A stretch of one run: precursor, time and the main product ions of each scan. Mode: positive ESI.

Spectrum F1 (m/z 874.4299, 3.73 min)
1) 60.0455/30
2) 70.0663/100
3) 72.0819/20
4) 84.0456/50
5) 86.0976/36
6) 102.0565/82
7) 129.0678/22
8) 147.0785/15
9) 157.0633/26
10) 175.0739/10
11) 189.0895/13
12) 199.0744/11
13) 215.1418/10
14) 217.0858/13
15) 230.1171/49
16) 241.0854/15
17) 259.0962/20
18) 286.1067/22
19) 329.1870/14
20) 546.2479/28
21) 627.3066/9
22) 645.3192/39

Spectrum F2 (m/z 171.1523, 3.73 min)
1) 55.0553/19
2) 67.0556/3
3) 71.9305/7
4) 72.0455/100
5) 72.9380/5
6) 81.0709/4
7) 83.0867/24
8) 89.0723/88
9) 89.9412/21
10) 95.0503/4
11) 107.0870/6
12) 107.9521/14
13) 111.0457/17
14) 111.0820/5
15) 125.0616/7
16) 125.9630/7
17) 130.9685/29
18) 148.0206/4
19) 148.9792/51
20) 153.0576/5
21) 153.0937/7
22) 171.1518/97

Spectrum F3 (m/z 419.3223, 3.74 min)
1) 51.9150/5
2) 51.9176/4
3) 57.0710/53
4) 71.0867/100
5) 84.0820/13
6) 85.1024/45
7) 116.9397/5
8) 127.1505/10
9) 147.9743/5
10) 149.0257/94
11) 276.1995/12
12) 339.2318/33

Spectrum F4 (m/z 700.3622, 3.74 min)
1) 70.0662/86
2) 72.0820/12
3) 79.8785/4
4) 84.0458/20
5) 86.0976/58
6) 102.0566/28
7) 129.0678/5
8) 133.0633/5
9) 167.0835/5
10) 195.0796/7
11) 213.0906/14
12) 230.1169/100
13) 231.1015/21
14) 241.0850/8
15) 243.1381/5
16) 259.0966/31
17) 326.1801/5
18) 372.1841/19
19) 471.2522/13

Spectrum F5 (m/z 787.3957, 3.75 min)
1) 60.0455/17
2) 70.0662/100
3) 72.0820/20
4) 84.0457/22
5) 86.0979/27
6) 87.0568/8
7) 102.0566/37
8) 126.0570/22
9) 144.0682/7
10) 154.0523/25
11) 171.0791/20
12) 189.0898/65
13) 197.1314/9
14) 213.0902/13
15) 217.0852/69
16) 230.1170/87
17) 329.1853/8
18) 346.1299/27
19) 459.2161/39
20) 530.2889/13
21) 540.2726/11
22) 558.2831/35

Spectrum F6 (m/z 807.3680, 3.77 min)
1) 56.0505/25
2) 83.0617/28
3) 84.0457/55
4) 86.0978/19
5) 101.0724/11
6) 102.0564/62
7) 104.0541/13
8) 122.0619/12
9) 155.0838/8
10) 166.0997/20
11) 167.0842/100
12) 173.0937/8
13) 173.1314/8
14) 184.1101/10
15) 201.0907/15
16) 214.1038/25
17) 215.0880/12
18) 242.0988/13
19) 243.0834/17
20) 372.1274/10
21) 443.1635/11
22) 807.3644/9

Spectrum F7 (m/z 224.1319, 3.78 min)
1) 53.0397/2
2) 58.0663/13
3) 60.0819/7
4) 77.0396/2
5) 79.0554/21
6) 91.0555/20
7) 93.0713/68
8) 95.0506/3
9) 96.9391/2
10) 101.9810/2
11) 103.0557/2
12) 105.0465/2
13) 113.9659/3
14) 119.0511/10
15) 121.0667/23
16) 155.9768/4
17) 156.9845/2
18) 159.9709/4
19) 165.0571/37
20) 198.9806/2
21) 200.9752/4
22) 224.1314/100

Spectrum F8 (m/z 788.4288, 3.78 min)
1) 70.0662/100
2) 84.0457/14
3) 86.0976/25
4) 97.0775/6
5) 98.0615/6
6) 102.0566/22
7) 112.0887/52
8) 132.1142/7
9) 140.0846/11
10) 175.9836/6
11) 199.1100/11
12) 215.1419/8
13) 222.8355/6
14) 241.1329/59
15) 243.1386/9
16) 269.1267/11
17) 435.3761/7
18) 586.9363/7
19) 683.0535/8
20) 742.8652/6
21) 788.4263/90

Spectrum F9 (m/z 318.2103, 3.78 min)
1) 55.0552/4
2) 60.0431/3
3) 60.0455/23
4) 72.0819/55
5) 76.9284/3
6) 86.0977/27
7) 87.0566/19
8) 107.9377/4
9) 114.0931/22
10) 118.0882/4
11) 132.0312/5
12) 132.1035/5
13) 159.1152/100
14) 173.1315/13
15) 187.1108/45

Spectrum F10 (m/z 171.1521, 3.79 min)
1) 55.0553/27
2) 61.9272/3
3) 68.0198/3
4) 71.9304/6
5) 72.0455/99
6) 79.0556/4
7) 83.0867/24
8) 89.0723/92
9) 89.9412/28
10) 93.0713/6
11) 107.0870/8
12) 107.9520/13
13) 109.0662/3
14) 111.0456/9
15) 111.0822/5
16) 125.9628/5
17) 130.9685/26
18) 136.9294/3
19) 146.9804/3
20) 148.9792/46
21) 171.1517/100

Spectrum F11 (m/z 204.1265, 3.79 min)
1) 79.0554/4
2) 81.0710/27
3) 99.0821/4
4) 109.0665/100
5) 111.0458/7
6) 123.0823/28
7) 127.0772/6
8) 141.0933/11
9) 151.0773/4
10) 169.0885/72
11) 187.0995/10

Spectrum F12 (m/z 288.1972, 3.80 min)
1) 55.0552/3
2) 72.0819/95
3) 86.0977/34
4) 112.1260/2
5) 123.1190/3
6) 129.1042/100
7) 132.1041/20
8) 143.1200/8
9) 157.0995/40
10) 171.1158/3
11) 279.9033/2

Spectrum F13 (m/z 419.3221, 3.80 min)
1) 56.9224/4
2) 57.0710/49
3) 71.0866/100
4) 85.1024/59
5) 86.0974/6
6) 116.9602/4
7) 127.1499/7
8) 149.0257/90
9) 177.0026/5
10) 377.8553/6

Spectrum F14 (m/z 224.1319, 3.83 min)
1) 53.0396/2
2) 58.0662/17
3) 60.0818/5
4) 77.0397/2
5) 79.0554/22
6) 91.0556/15
7) 93.0713/58
8) 95.0505/3
9) 103.0555/3
10) 113.9655/5
11) 119.0509/10
12) 121.0666/22
13) 141.9613/2
14) 155.9775/3
15) 159.9716/2
16) 165.0571/38
17) 177.9592/2
18) 200.9743/3
19) 224.1314/100

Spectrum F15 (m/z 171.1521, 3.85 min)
1) 55.0553/23
2) 71.9304/9
3) 72.0455/80
4) 83.0868/34
5) 89.0723/87
6) 89.9413/21
7) 91.0724/2
8) 93.0711/7
9) 107.9518/13
10) 111.0457/10
11) 111.0821/7
12) 125.0978/8
13) 125.9636/3
14) 130.9684/25
15) 148.9790/40
16) 153.0938/4
17) 165.8882/4
18) 171.1517/100

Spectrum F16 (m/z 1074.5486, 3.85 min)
1) 60.0455/34
2) 69.0709/10
3) 70.0662/46
4) 72.0819/17
5) 84.0455/29
6) 86.0978/100
7) 102.0565/40
8) 129.0675/13
9) 147.0787/13
10) 157.0629/20
11) 171.0791/7
12) 173.1313/9
13) 189.0900/17
14) 197.1316/13
15) 199.0744/11
16) 217.0859/13
17) 226.0858/9
18) 230.1181/13
19) 259.0957/8
20) 328.1219/8
21) 732.3522/9
22) 751.4266/7

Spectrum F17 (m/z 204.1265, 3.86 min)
1) 79.0555/5
2) 81.0711/25
3) 99.0822/6
4) 109.0665/100
5) 111.0457/8
6) 123.0825/31
7) 127.0775/4
8) 141.0934/11
9) 169.0885/70
10) 187.0993/8

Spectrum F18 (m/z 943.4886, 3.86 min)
1) 70.0662/100
2) 72.0819/22
3) 84.0456/8
4) 86.0978/17
5) 102.0565/8
6) 127.0888/28
7) 141.1047/4
8) 155.0838/59
9) 169.0995/3
10) 185.1678/3
11) 186.1265/10
12) 187.0735/4
13) 197.1318/6
14) 256.1328/8
15) 284.1280/42
16) 351.2063/3
17) 369.2182/8
18) 397.2154/15
19) 496.2830/4
20) 610.3332/4
21) 709.3988/3
22) 730.3707/19

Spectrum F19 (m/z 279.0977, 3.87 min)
1) 57.0709/3
2) 58.0662/2
3) 81.0707/2
4) 115.0765/3
5) 121.0300/2
6) 123.1185/2
7) 124.0890/3
8) 149.0256/81
9) 173.0537/7
10) 184.9066/2
11) 201.0497/31
12) 204.0466/3
13) 210.9453/2
14) 211.8778/2
15) 219.0600/38
16) 279.0974/100

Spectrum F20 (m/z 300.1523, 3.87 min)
1) 57.0709/4
2) 58.0662/5
3) 67.0554/11
4) 70.9288/4
5) 71.0502/12
6) 81.0711/50
7) 84.0820/9
8) 95.0272/4
9) 95.0870/29
10) 99.0456/7
11) 102.0928/40
12) 123.1189/17
13) 137.1347/22
14) 145.0522/6
15) 155.1459/9
16) 193.1412/32
17) 202.1098/9
18) 216.1266/6
19) 240.1646/5
20) 265.1146/100
21) 276.0095/5
22) 295.9798/5

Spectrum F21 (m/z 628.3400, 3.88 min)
1) 70.0663/100
2) 72.0819/18
3) 84.0455/8
4) 86.0975/11
5) 102.0564/8
6) 127.0884/15
7) 132.1041/8
8) 141.0677/6
9) 141.1042/5
10) 155.0834/24
11) 186.1272/10
12) 187.0747/6
13) 197.1327/9
14) 243.1393/4
15) 284.1283/16
16) 415.2248/74
17) 472.2530/5
18) 582.7344/5

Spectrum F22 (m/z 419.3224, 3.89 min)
1) 57.0710/55
2) 62.9419/4
3) 63.9761/5
4) 70.0548/5
5) 71.0866/100
6) 72.0819/6
7) 85.1024/44
8) 121.0296/7
9) 126.8829/5
10) 149.0257/93
11) 165.0233/6
12) 339.7570/6

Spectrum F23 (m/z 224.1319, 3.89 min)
1) 53.0395/3
2) 58.0663/13
3) 60.0818/6
4) 79.0555/18
5) 91.0555/15
6) 93.0713/59
7) 95.0504/4
8) 103.0556/2
9) 105.0465/3
10) 113.9656/4
11) 116.8535/1
12) 119.0515/8
13) 121.0667/23
14) 155.9770/3
15) 159.9715/2
16) 165.0572/35
17) 177.9592/2
18) 200.9758/3
19) 224.1314/100

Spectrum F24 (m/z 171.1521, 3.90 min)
1) 54.9042/3
2) 55.0553/21
3) 71.9304/5
4) 72.0455/94
5) 79.0556/4
6) 81.0711/4
7) 83.0867/30
8) 89.0723/90
9) 89.9413/23
10) 107.0874/3
11) 107.9520/10
12) 111.0456/8
13) 111.0822/4
14) 125.0621/4
15) 125.9628/5
16) 130.9686/22
17) 146.9279/3
18) 148.9794/43
19) 153.0931/4
20) 171.1518/100

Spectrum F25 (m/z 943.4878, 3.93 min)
1) 62.9979/5
2) 70.0663/100
3) 72.0819/23
4) 84.0456/5
5) 86.0979/25
6) 102.0566/9
7) 127.0886/21
8) 141.1037/8
9) 143.1695/6
10) 155.0839/72
11) 254.1538/6
12) 256.1329/10
13) 284.1276/39
14) 300.1563/8
15) 301.1264/6
16) 397.2126/13
17) 730.3690/20
18) 786.0125/7

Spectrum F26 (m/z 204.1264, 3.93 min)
1) 79.0555/5
2) 81.0710/28
3) 95.0871/6
4) 109.0665/100
5) 111.0460/9
6) 123.0823/32
7) 127.0773/10
8) 138.0562/4
9) 141.0930/16
10) 151.0777/4
11) 169.0886/72
12) 187.0992/10

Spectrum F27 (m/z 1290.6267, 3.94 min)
1) 60.0455/23
2) 69.0709/8
3) 70.0662/22
4) 72.0818/7
5) 84.0456/24
6) 86.0977/100
7) 102.0566/27
8) 126.0569/14
9) 129.0681/10
10) 157.0635/13
11) 171.0786/10
12) 173.1312/11
13) 175.0744/5
14) 181.0634/10
15) 189.0899/14
16) 199.0744/18
17) 201.1268/5
18) 215.1418/5
19) 217.0854/12
20) 230.1168/8
21) 241.0860/7
22) 259.0956/7

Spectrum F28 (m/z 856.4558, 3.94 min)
1) 70.0662/100
2) 72.0819/25
3) 84.0456/8
4) 86.0977/21
5) 102.0564/13
6) 127.0885/31
7) 141.1044/5
8) 155.0838/59
9) 185.1676/3
10) 186.1267/8
11) 187.0742/4
12) 197.1316/7
13) 243.1373/3
14) 256.1330/10
15) 284.1282/47
16) 300.1594/3
17) 369.2180/7
18) 397.2141/13
19) 496.2848/7
20) 610.3269/6
21) 643.3389/39
22) 709.3961/4

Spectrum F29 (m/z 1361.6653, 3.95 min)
1) 60.0455/51
2) 69.0710/10
3) 70.0662/39
4) 72.0820/13
5) 84.0457/49
6) 86.0977/100
7) 102.0565/72
8) 128.1088/11
9) 129.0679/13
10) 155.0840/20
11) 157.0632/16
12) 171.0790/12
13) 173.0947/37
14) 173.1311/38
15) 181.0638/16
16) 199.0747/25
17) 201.0901/37
18) 201.1267/12
19) 217.0861/22
20) 230.1173/11
21) 270.1125/30
22) 288.1228/11

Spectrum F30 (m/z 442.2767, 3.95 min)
1) 58.0661/3
2) 72.0819/66
3) 84.0820/4
4) 100.0772/5
5) 107.0508/67
6) 112.1139/5
7) 121.0668/2
8) 149.0620/11
9) 178.0891/2
10) 205.1367/18
11) 206.1207/87
12) 220.1363/5
13) 276.2100/4
14) 277.1951/6
15) 294.2220/4
16) 425.2486/6
17) 442.2763/100

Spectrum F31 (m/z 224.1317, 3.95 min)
1) 53.0396/3
2) 58.0663/13
3) 60.0818/10
4) 77.0398/2
5) 79.0554/24
6) 80.9229/2
7) 91.0556/17
8) 93.0713/68
9) 95.0507/3
10) 103.0559/3
11) 105.0463/3
12) 113.9651/2
13) 119.0510/10
14) 121.0667/26
15) 155.9775/3
16) 165.0571/39
17) 200.9767/3
18) 224.1315/100

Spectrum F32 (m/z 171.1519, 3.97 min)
1) 53.9988/3
2) 55.0554/18
3) 71.9304/10
4) 72.0455/95
5) 79.0552/3
6) 83.0868/28
7) 89.0723/81
8) 89.9412/19
9) 97.0662/3
10) 107.9522/11
11) 109.0662/3
12) 111.0457/5
13) 111.0820/8
14) 112.9575/3
15) 125.0980/5
16) 125.9633/5
17) 130.9681/22
18) 148.9792/38
19) 161.9370/3
20) 171.1517/100

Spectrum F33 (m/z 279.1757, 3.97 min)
1) 57.0709/3
2) 69.0710/3
3) 76.8814/2
4) 86.0977/18
5) 92.0508/3
6) 93.0712/4
7) 103.0555/3
8) 108.0463/3
9) 120.0826/100
10) 121.0296/3
11) 124.0888/5
12) 149.0256/79
13) 156.0139/3
14) 173.0541/8
15) 201.0493/35
16) 204.0466/9
17) 205.0889/3
18) 219.0602/37
19) 233.1688/3
20) 279.1737/7

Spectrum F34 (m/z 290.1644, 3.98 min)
1) 55.0552/4
2) 59.0502/4
3) 81.0711/15
4) 93.0714/5
5) 101.0612/28
6) 109.0665/36
7) 111.0459/25
8) 121.1030/21
9) 123.0822/19
10) 123.1188/4
11) 127.0772/32
12) 139.1141/26
13) 149.0992/4
14) 157.1250/6
15) 167.1096/17
16) 169.0884/100
17) 185.1200/18
18) 209.1201/4
19) 227.1313/38
20) 255.1263/8
21) 273.1371/26
22) 290.1632/19

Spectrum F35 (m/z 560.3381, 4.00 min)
1) 60.0455/6
2) 69.0710/4
3) 72.0819/31
4) 84.0457/5
5) 86.0977/100
6) 102.0565/7
7) 126.0569/6
8) 132.1039/19
9) 171.0793/3
10) 185.1676/26
11) 199.0746/3
12) 201.1265/4
13) 213.1629/20
14) 217.0854/3
15) 219.1373/7
16) 229.1219/3
17) 312.1594/3
18) 330.1704/10
19) 342.2073/10
20) 348.1811/9
21) 429.2398/5
22) 560.3380/4

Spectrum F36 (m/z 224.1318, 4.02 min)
1) 53.0397/2
2) 58.0662/11
3) 60.0819/9
4) 67.0213/1
5) 79.0554/19
6) 91.0556/14
7) 93.0713/59
8) 95.0507/3
9) 103.0556/3
10) 105.0464/2
11) 119.0510/8
12) 121.0666/20
13) 124.1074/1
14) 155.1092/1
15) 155.9769/4
16) 165.0571/37
17) 200.9760/3
18) 224.1315/100

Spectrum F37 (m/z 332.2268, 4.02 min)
1) 60.0455/18
2) 69.0711/10
3) 72.0817/3
4) 81.0711/5
5) 86.0977/71
6) 87.0567/12
7) 93.0712/4
8) 111.0457/3
9) 121.1031/5
10) 126.9502/3
11) 128.1090/13
12) 132.1042/5
13) 139.1143/6
14) 153.0574/3
15) 173.1311/100
16) 201.1263/28
17) 203.1314/9
18) 223.9620/3
19) 259.1942/6
20) 285.7732/3

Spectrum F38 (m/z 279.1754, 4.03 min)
1) 57.0714/2
2) 69.0714/11
3) 86.0983/100
4) 120.0837/7
5) 149.0267/29
6) 166.0894/5
7) 173.0554/2
8) 201.0508/13
9) 219.0618/14
10) 279.1769/5

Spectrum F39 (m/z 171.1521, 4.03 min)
1) 55.0557/21
2) 71.9309/7
3) 72.0460/82
4) 83.0874/29
5) 89.0729/78
6) 89.9419/18
7) 107.0876/3
8) 107.9526/9
9) 111.0468/5
10) 111.0828/8
11) 115.9274/4
12) 125.0990/4
13) 130.9693/14
14) 148.9805/31
15) 171.1530/100

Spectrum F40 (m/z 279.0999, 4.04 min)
1) 57.0715/4
2) 69.0714/11
3) 81.0716/2
4) 86.0983/93
5) 97.0671/8
6) 108.0466/3
7) 115.0781/4
8) 120.0834/6
9) 121.0311/3
10) 124.0900/3
11) 125.0624/2
12) 149.0268/72
13) 166.0899/5
14) 173.0553/4
15) 201.0508/32
16) 205.0916/2
17) 219.0621/40
18) 279.0995/100

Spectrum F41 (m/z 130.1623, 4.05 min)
1) 52.9109/1
2) 57.0714/10
3) 71.9310/2
4) 74.0252/9
5) 74.0981/10
6) 78.0005/3
7) 84.0464/2
8) 84.0826/5
9) 85.0667/2
10) 86.0984/3
11) 87.0059/12
12) 88.1140/46
13) 89.9418/5
14) 95.0780/1
15) 107.9529/4
16) 113.9667/2
17) 125.9642/2
18) 130.1620/100

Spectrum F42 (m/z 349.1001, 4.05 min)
1) 71.0143/8
2) 79.0561/7
3) 81.0352/7
4) 107.0515/17
5) 109.0308/7
6) 121.0676/9
7) 123.0469/37
8) 133.0312/8
9) 135.0469/25
10) 136.0546/9
11) 137.0266/100
12) 137.0374/17
13) 149.0632/17
14) 151.0421/13
15) 153.0580/9
16) 163.0426/10
17) 164.0505/7
18) 169.0535/6
19) 177.0593/7
20) 181.0537/9
21) 182.0613/10
22) 319.0853/5

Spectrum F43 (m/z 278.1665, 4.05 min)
1) 55.0557/11
2) 57.0350/18
3) 69.0715/16
4) 73.0664/7
5) 79.0562/10
6) 81.0717/13
7) 87.8955/5
8) 97.0670/97
9) 99.0825/8
10) 101.0621/16
11) 103.0118/5
12) 103.0188/5
13) 109.0674/13
14) 111.0463/7
15) 115.0779/100
16) 123.0828/9
17) 125.0626/20
18) 143.0741/8
19) 165.0946/9
20) 169.0898/13
21) 243.1295/11

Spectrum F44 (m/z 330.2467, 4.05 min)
1) 55.0559/4
2) 63.0962/4
3) 72.0826/100
4) 111.0449/4
5) 171.1532/35
6) 199.1496/26
7) 205.0324/5
8) 267.7937/5
9) 313.3358/5

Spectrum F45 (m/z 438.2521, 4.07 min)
1) 72.0829/22
2) 91.0569/6
3) 119.0526/15
4) 147.0484/100
5) 203.1244/4
6) 204.1080/54
7) 274.1993/6
8) 275.1837/5
9) 292.2108/29
10) 438.2514/41

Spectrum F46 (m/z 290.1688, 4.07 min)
1) 59.0511/7
2) 81.0723/11
3) 95.0883/8
4) 101.0627/33
5) 109.0681/49
6) 111.0473/29
7) 121.1047/23
8) 123.0844/19
9) 123.1206/8
10) 127.0792/32
11) 139.1160/28
12) 149.1002/5
13) 167.1115/19
14) 169.0909/100
15) 181.1277/7
16) 185.1227/14
17) 209.1218/6
18) 227.1348/37
19) 237.1184/9
20) 255.1288/9
21) 273.1416/23
22) 290.1692/22

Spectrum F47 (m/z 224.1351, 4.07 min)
1) 53.0404/2
2) 58.0671/13
3) 60.0829/10
4) 77.0410/2
5) 79.0567/23
6) 91.0571/14
7) 93.0728/67
8) 95.0521/5
9) 97.9720/1
10) 103.0571/3
11) 105.0477/2
12) 113.9675/5
13) 119.0528/10
14) 121.0686/21
15) 122.0747/1
16) 141.9633/3
17) 155.9791/2
18) 159.9744/2
19) 165.0597/38
20) 200.9791/3
21) 224.1351/100

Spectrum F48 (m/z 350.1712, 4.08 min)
1) 95.0522/7
2) 105.0733/5
3) 115.0580/7
4) 123.0480/100
5) 129.0739/13
6) 131.0532/5
7) 131.0899/10
8) 137.0639/13
9) 139.0433/26
10) 141.0744/7
11) 149.0648/22
12) 157.0695/19
13) 159.0851/6
14) 161.0645/14
15) 175.0806/29
16) 187.0810/8
17) 205.0920/58
18) 233.1023/4
19) 261.0982/6
20) 269.1246/4
21) 297.1208/16
22) 315.1316/10

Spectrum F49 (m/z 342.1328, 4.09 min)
1) 67.0565/8
2) 70.0672/8
3) 81.0725/10
4) 91.0571/8
5) 93.0725/9
6) 95.0521/9
7) 107.0527/10
8) 109.0320/27
9) 111.0475/11
10) 111.0841/10
11) 161.1009/22
12) 163.1164/8
13) 173.1015/13
14) 189.0969/21
15) 191.1126/12
16) 207.1079/21
17) 209.1234/25
18) 225.1193/90
19) 227.1345/26
20) 289.0826/7
21) 306.1104/10
22) 307.0940/100

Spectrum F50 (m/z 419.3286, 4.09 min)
1) 57.0719/47
2) 71.0878/100
3) 84.0832/7
4) 85.1038/59
5) 121.0321/7
6) 149.0280/93
7) 275.2202/9
8) 276.2045/7
9) 285.2464/6
10) 339.2385/11

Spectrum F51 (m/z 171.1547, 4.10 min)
1) 55.0562/23
2) 69.0720/4
3) 71.9316/7
4) 72.0466/90
5) 83.0880/33
6) 89.0737/92
7) 89.9427/20
8) 93.0726/4
9) 97.0677/4
10) 107.0890/5
11) 107.9537/11
12) 111.0475/4
13) 111.0836/17
14) 121.0529/3
15) 125.1001/9
16) 130.9701/16
17) 148.9816/44
18) 153.0961/8
19) 171.1544/100

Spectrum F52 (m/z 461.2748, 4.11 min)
1) 55.0562/10
2) 60.0465/12
3) 70.0309/5
4) 72.0830/100
5) 84.0470/12
6) 86.0991/54
7) 102.0582/22
8) 126.0586/4
9) 146.1221/43
10) 155.1221/3
11) 171.0815/3
12) 173.1334/12
13) 183.1186/3
14) 201.1293/23
15) 215.1449/12
16) 229.1250/30
17) 233.1566/61
18) 266.1590/3
19) 316.1594/9
20) 344.1917/4
21) 443.2610/3
22) 461.2695/4

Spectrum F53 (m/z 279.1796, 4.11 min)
1) 86.0990/16
2) 103.0573/4
3) 120.0844/100
4) 132.1058/2
5) 149.0278/14
6) 201.0524/5
7) 219.0635/7
8) 279.1782/7

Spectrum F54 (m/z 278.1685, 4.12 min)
1) 55.0561/11
2) 57.0355/25
3) 59.0512/5
4) 69.0720/13
5) 79.0566/9
6) 81.0723/9
7) 97.0677/80
8) 99.0469/7
9) 99.0836/5
10) 101.0627/11
11) 109.0680/9
12) 111.0477/5
13) 115.0789/100
14) 120.0846/6
15) 123.0841/8
16) 125.0636/19
17) 137.1007/4
18) 143.0745/5
19) 165.0963/5
20) 169.0906/7
21) 201.1183/4
22) 243.1307/9

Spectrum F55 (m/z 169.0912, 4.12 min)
1) 67.0563/3
2) 69.0355/20
3) 79.0565/11
4) 81.0722/46
5) 85.0673/7
6) 95.0881/3
7) 99.0834/9
8) 109.0681/100
9) 109.1042/3
10) 111.0473/56
11) 123.0840/48
12) 127.0791/33
13) 141.0950/4
14) 141.1422/2
15) 151.0800/11
16) 169.0910/26

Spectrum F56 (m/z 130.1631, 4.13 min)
1) 57.0719/8
2) 67.0560/2
3) 71.9314/4
4) 72.0783/2
5) 72.9394/2
6) 74.0259/13
7) 74.0985/10
8) 78.0009/4
9) 84.0468/2
10) 84.0833/5
11) 85.0674/2
12) 87.0064/12
13) 88.1145/48
14) 89.9424/5
15) 103.9748/2
16) 107.9536/5
17) 113.9672/2
18) 125.9650/2
19) 130.1628/100

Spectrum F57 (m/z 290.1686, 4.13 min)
1) 59.0511/6
2) 81.0722/16
3) 97.0672/5
4) 97.1039/4
5) 101.0626/26
6) 109.0679/44
7) 111.0474/23
8) 121.1046/20
9) 123.0840/20
10) 123.1203/5
11) 127.0791/30
12) 139.1161/27
13) 141.0949/4
14) 157.1267/5
15) 167.1114/17
16) 169.0907/100
17) 185.1223/15
18) 227.1344/34
19) 237.1179/4
20) 255.1310/6
21) 273.1405/23
22) 290.1679/18

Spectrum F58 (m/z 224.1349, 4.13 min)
1) 53.0404/3
2) 56.9438/1
3) 58.0670/17
4) 60.0826/7
5) 70.9192/1
6) 72.9394/2
7) 77.0406/2
8) 79.0564/23
9) 91.0568/16
10) 93.0726/64
11) 95.0519/3
12) 103.0572/2
13) 105.0478/2
14) 113.9671/2
15) 119.0525/10
16) 121.0682/25
17) 141.9622/2
18) 155.9795/4
19) 159.9740/3
20) 165.0592/35
21) 177.9614/3
22) 224.1344/100

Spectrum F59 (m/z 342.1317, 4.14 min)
1) 70.0672/11
2) 81.0721/10
3) 93.0727/10
4) 107.0521/13
5) 109.0316/28
6) 111.0472/14
7) 111.0840/8
8) 133.1052/9
9) 161.1007/19
10) 163.1162/11
11) 171.0849/10
12) 173.1009/11
13) 181.1263/8
14) 189.0967/25
15) 191.1124/18
16) 207.1075/19
17) 209.1228/32
18) 225.1183/96
19) 227.1340/26
20) 289.0819/16
21) 306.1083/7
22) 307.0934/100

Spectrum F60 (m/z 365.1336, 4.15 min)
1) 55.0197/3
2) 72.0827/5
3) 93.0727/4
4) 95.0882/2
5) 97.0677/3
6) 103.0573/3
7) 121.0682/40
8) 123.0476/100
9) 131.0529/2
10) 137.0634/2
11) 139.0432/14
12) 149.0640/41
13) 177.0561/2
14) 181.0553/2
15) 221.9312/2
16) 252.0381/2

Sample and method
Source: Mus musculus
Instrument: Q Exactive
Study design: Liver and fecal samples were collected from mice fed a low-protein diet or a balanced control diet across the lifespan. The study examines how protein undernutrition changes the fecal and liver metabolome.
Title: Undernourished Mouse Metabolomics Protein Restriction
